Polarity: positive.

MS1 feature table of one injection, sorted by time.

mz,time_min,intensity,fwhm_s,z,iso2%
111.020,3.99,2.9e1,5,-,-
263.149,4.00,3.3e1,3,-,-
598.159,4.00,2.3e1,5,-,-
594.222,4.00,1.1e1,3,-,-
209.164,4.02,1.0e2,3,-,-
592.256,4.02,5.7e1,5,-,-
272.122,4.03,9.2e1,4,-,-
158.967,4.03,7.4e1,5,-,-
352.161,4.03,6.3e1,3,-,-
903.266,4.04,2.9e1,4,-,-
587.141,4.05,9.7e1,3,-,-
141.965,4.05,3.4e1,6,-,-
678.149,4.07,1.1e2,3,-,-
612.183,4.08,9.8e1,5,-,-
592.257,4.10,6.4e1,4,-,-
151.044,4.12,8.3e1,3,-,-
169.058,4.12,3.1e1,2,-,-
111.020,4.12,3.1e1,5,-,-
158.966,4.14,5.0e1,4,-,-
603.115,4.15,4.2e1,4,-,-
437.977,4.15,1.7e1,3,-,-
1182.247,4.16,1.1e2,3,1,-
303.149,4.17,9.5e1,3,-,-
111.024,4.18,3.0e1,4,-,-
159.106,4.19,4.9e1,5,-,-
115.972,4.19,1.1e1,3,-,-
158.970,4.20,8.1e1,7,-,-
113.967,4.20,4.8e1,12,-,-
186.959,4.20,2.6e1,5,-,-
757.232,4.21,9.8e1,5,-,-
130.972,4.21,4.0e1,12,-,-
635.227,4.22,2.7e1,4,-,-
553.259,4.22,1.5e1,4,-,-
168.065,4.25,3.4e1,4,-,-
1211.329,4.28,1.3e2,4,-,-
1213.319,4.28,4.5e1,3,-,-
1247.241,4.28,2.7e1,4,-,-
536.239,4.29,1.1e2,3,-,-
577.160,4.31,5.0e1,6,-,-
521.204,4.31,1.0e1,4,-,-
